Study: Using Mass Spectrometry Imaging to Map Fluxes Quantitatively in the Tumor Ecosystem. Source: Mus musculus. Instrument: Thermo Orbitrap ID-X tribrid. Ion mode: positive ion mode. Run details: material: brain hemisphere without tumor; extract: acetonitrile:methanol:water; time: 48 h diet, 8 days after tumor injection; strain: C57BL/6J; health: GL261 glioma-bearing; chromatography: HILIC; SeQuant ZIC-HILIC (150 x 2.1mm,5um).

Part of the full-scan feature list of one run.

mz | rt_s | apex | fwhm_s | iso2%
123.964 | 68 | 3.5e4 | 9 | -
130.050 | 68 | 3.0e4 | 9 | -
812.545 | 68 | 2.9e4 | 17 | -
145.986 | 68 | 2.8e4 | 6 | -
745.558 | 68 | 2.0e4 | 11 | -
530.441 | 68 | 1.8e4 | 13 | -
104.069 | 68 | 1.7e4 | 18 | -
105.045 | 69 | 4.0e4 | 21 | -
189.087 | 69 | 3.1e4 | 7 | -
790.559 | 69 | 2.3e4 | 26 | -
884.545 | 69 | 1.3e4 | 21 | -
118.086 | 69 | 1.2e4 | 15 | -
136.062 | 71 | 3.4e4 | 15 | -
322.274 | 71 | 2.7e4 | 47 | -
837.619 | 71 | 2.4e4 | 13 | -
185.128 | 71 | 1.8e4 | 17 | -
702.543 | 71 | 1.6e4 | 40 | -
789.547 | 71 | 1.6e4 | 15 | -
820.585 | 71 | 1.2e4 | 15 | -
812.523 | 71 | 1.1e4 | 11 | -
88.076 | 71 | 8.7e3 | 13 | -
834.567 | 71 | 7.3e3 | 11 | -
92.733 | 71 | 6.3e3 | 9 | -
151.094 | 73 | 3.4e4 | 18 | -
778.574 | 73 | 1.7e4 | 21 | -
90.091 | 73 | 1.7e4 | 13 | -
840.574 | 73 | 1.3e4 | 23 | -
241.154 | 73 | 1.3e4 | 17 | -
759.638 | 73 | 1.1e4 | 40 | -
762.527 | 73 | 9.3e3 | 22 | -
812.654 | 75 | 1.9e4 | 17 | -
708.545 | 75 | 1.6e4 | 13 | -
813.547 | 75 | 1.0e4 | 24 | -
81.053 | 75 | 9.4e3 | 19 | -
82.048 | 75 | 9.2e3 | 21 | -
171.149 | 75 | 7.6e3 | 19 | -
152.082 | 75 | 5.5e3 | 19 | -
102.128 | 77 | 5.8e4 | 89 | -
105.045 | 77 | 5.3e4 | 8 | -
88.112 | 77 | 1.5e4 | 15 | -
